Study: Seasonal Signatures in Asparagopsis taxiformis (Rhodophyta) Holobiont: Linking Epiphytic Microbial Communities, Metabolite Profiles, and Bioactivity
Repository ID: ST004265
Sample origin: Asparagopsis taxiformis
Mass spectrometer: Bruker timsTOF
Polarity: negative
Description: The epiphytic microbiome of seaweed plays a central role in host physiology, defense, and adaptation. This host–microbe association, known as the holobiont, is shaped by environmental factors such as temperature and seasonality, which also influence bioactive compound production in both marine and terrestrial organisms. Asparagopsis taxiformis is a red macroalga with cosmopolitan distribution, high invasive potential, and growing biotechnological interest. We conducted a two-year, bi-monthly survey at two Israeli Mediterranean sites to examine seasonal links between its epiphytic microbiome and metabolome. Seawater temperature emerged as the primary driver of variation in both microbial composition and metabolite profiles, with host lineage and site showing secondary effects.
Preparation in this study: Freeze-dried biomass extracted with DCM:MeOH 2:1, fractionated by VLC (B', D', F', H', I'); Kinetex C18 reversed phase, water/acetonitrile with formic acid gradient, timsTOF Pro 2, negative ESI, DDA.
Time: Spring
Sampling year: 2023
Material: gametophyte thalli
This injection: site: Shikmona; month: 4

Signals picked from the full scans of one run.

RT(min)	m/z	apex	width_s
10.62	345.283	1.7e3	48
10.62	719.129	1.6e3	11
10.62	717.573	1.5e3	7
10.62	756.531	1.5e3	28
10.62	1002.529	1.4e3	13
10.62	719.444	1.4e3	9
10.65	230.831	2.8e3	119
10.65	328.286	2.6e3	13
10.65	421.149	1.8e3	93
10.65	719.675	1.7e3	11
10.65	719.097	1.6e3	11
10.65	718.969	1.6e3	7
10.65	718.998	1.6e3	9
10.65	751.537	1.6e3	34
10.65	719.155	1.6e3	9
10.65	837.491	1.5e3	11
10.65	824.647	1.5e3	41
10.65	601.355	1.3e3	11
10.65	633.286	1.1e3	13
10.68	344.281	2.6e3	15
10.68	719.550	2.6e3	48
10.68	721.499	2.5e3	41
10.68	365.284	2.5e3	15
10.68	736.288	2.2e3	15
10.68	553.311	2.1e3	80
10.68	614.358	1.6e3	38
10.68	719.656	1.5e3	9
10.68	718.695	1.5e3	11
10.68	473.281	1.4e3	19
10.68	487.365	1.4e3	36
10.68	523.337	1.2e3	11
10.68	667.310	1.1e3	7
10.72	103.004	2.7e3	51
10.72	596.376	2.6e3	75
10.72	732.329	2.1e3	28
10.72	769.547	2.0e3	19
10.72	562.440	1.8e3	64
10.72	421.281	1.4e3	24
10.72	455.271	1.4e3	40
10.72	599.368	1.3e3	9
10.75	531.372	2.4e3	82
10.75	549.422	1.9e3	86
10.78	534.304	2.9e3	11
10.78	731.627	2.0e3	58
10.78	785.541	1.6e3	23
10.78	708.650	1.3e3	31
10.78	239.094	1.3e3	9
10.81	365.218	2.9e3	63
10.81	755.528	2.1e3	31
10.81	129.056	1.7e3	30
10.81	537.351	1.3e3	29
10.81	757.525	1.2e3	15
10.84	822.648	2.9e3	58
10.84	599.295	2.7e3	13
10.84	425.185	2.4e3	69
10.84	1211.753	2.2e3	11
10.84	528.450	2.0e3	56
10.84	657.334	1.5e3	52
10.84	744.626	1.4e3	13
10.87	611.453	2.0e3	15
10.87	765.556	1.5e3	35
10.90	363.185	2.5e3	101
10.90	480.307	2.0e3	37
10.90	669.604	1.8e3	43
10.90	691.519	1.8e3	42
10.90	671.297	1.7e3	32
10.90	433.263	1.6e3	50
10.93	443.141	3.0e3	70
10.93	605.446	2.7e3	60
10.93	481.332	2.4e3	12
10.93	735.526	2.4e3	80
10.93	723.497	2.3e3	71
10.93	411.169	2.1e3	160
10.93	571.327	2.0e3	80
10.93	645.513	2.0e3	58
10.93	487.268	1.9e3	63
10.93	171.103	1.8e3	65
10.93	626.573	1.7e3	12
10.93	612.384	1.7e3	32
10.93	749.543	1.6e3	42
10.93	742.654	1.4e3	26
10.93	487.400	1.3e3	22
10.97	759.617	3.0e3	67
10.97	187.877	2.9e3	41
10.97	682.633	2.9e3	38
10.97	845.637	2.8e3	47
10.97	611.383	2.6e3	56
10.97	383.175	2.6e3	59
10.97	585.360	2.5e3	91
10.97	709.489	2.4e3	25
10.97	253.093	2.2e3	64
10.97	523.125	2.0e3	11
10.97	591.337	2.0e3	80
10.97	569.282	1.9e3	53
10.97	591.431	1.8e3	63
10.97	728.639	1.7e3	33
10.97	653.357	1.5e3	15
10.97	793.347	1.4e3	9
10.97	539.391	1.3e3	32
11.00	311.117	2.9e3	77
11.00	775.537	2.7e3	9
11.00	237.099	2.1e3	79
11.00	731.438	1.9e3	55
11.00	717.574	1.8e3	15
11.00	715.419	1.7e3	8
11.00	779.574	1.6e3	38
11.00	683.336	1.6e3	11
11.00	755.424	1.5e3	38
11.00	712.425	1.5e3	12
11.00	359.263	1.4e3	9
11.00	556.268	1.3e3	27
11.00	130.992	1.3e3	20
11.03	174.841	2.4e3	70
11.03	308.197	1.3e3	12
11.06	114.949	2.6e3	26
11.06	170.845	2.6e3	62
11.06	773.456	1.9e3	12
11.06	236.105	1.6e3	38
11.06	279.813	1.1e3	7
11.09	823.645	2.8e3	51
11.09	760.620	2.0e3	68
11.09	554.362	1.6e3	45
11.09	391.359	1.6e3	6
11.09	287.223	1.5e3	27
11.09	736.528	1.5e3	50
11.09	239.094	1.4e3	8
11.09	798.557	1.3e3	17
11.09	666.539	1.3e3	10
11.09	659.283	1.1e3	18
11.11	582.358	1.9e3	77
11.11	669.300	1.8e3	14
11.11	736.493	1.6e3	20
11.14	435.348	2.8e3	7
11.14	101.924	1.6e3	19
11.14	759.509	1.6e3	17
11.16	487.292	2.2e3	5
11.16	781.582	1.8e3	25
11.16	874.505	1.2e3	11
11.18	850.505	2.5e3	32
11.18	864.520	2.2e3	49
11.18	131.944	1.6e3	20
11.18	486.273	1.4e3	19
11.20	899.518	2.4e3	19
11.20	804.500	2.2e3	39
11.20	459.348	2.1e3	5
11.20	607.455	1.3e3	15
11.20	625.506	1.1e3	11
11.27	840.477	2.2e3	43
11.27	320.999	1.8e3	7
11.30	851.508	1.6e3	12
11.34	517.290	2.5e3	16
11.34	405.037	2.1e3	9
11.36	391.021	2.3e3	12
11.48	720.296	1.9e3	15
11.48	197.902	1.4e3	14
11.50	536.401	2.3e3	6
11.55	316.889	1.1e3	6
11.57	237.916	2.9e3	20
11.57	271.229	1.5e3	7
11.59	176.949	2.6e3	30
11.59	234.921	2.1e3	12
11.59	376.856	2.0e3	17
11.59	239.911	1.9e3	19
11.59	199.897	1.8e3	30
11.61	174.954	1.8e3	18
11.61	287.223	1.3e3	9
11.63	378.852	2.1e3	16
11.63	176.885	1.6e3	13
11.63	417.814	1.2e3	10
11.66	217.854	1.7e3	17
11.66	156.943	1.6e3	11
11.68	320.881	2.8e3	12
11.68	300.875	2.1e3	12
11.68	360.840	1.9e3	9
11.68	202.891	1.8e3	8
11.70	511.182	2.8e3	12
11.70	356.848	2.6e3	27
11.70	298.879	2.4e3	12
11.70	279.871	1.8e3	14
11.70	280.868	1.7e3	6
11.70	322.877	1.2e3	9
11.72	420.971	2.0e3	10
11.72	178.844	1.9e3	18
11.72	438.817	1.6e3	8
11.72	384.836	1.4e3	9
11.72	160.935	1.3e3	9
11.74	180.842	2.0e3	14
11.76	382.841	1.6e3	10
11.81	196.869	2.6e3	17
11.81	134.973	1.9e3	21
11.83	248.896	1.5e3	13
11.83	302.834	1.3e3	12
11.87	180.926	2.4e3	24
11.88	119.947	1.8e3	11
11.88	288.888	1.3e3	11
11.90	342.827	1.1e3	8
11.94	429.213	1.8e3	18
11.94	498.820	1.6e3	13
11.96	118.952	3.0e3	25
11.96	458.828	2.9e3	32
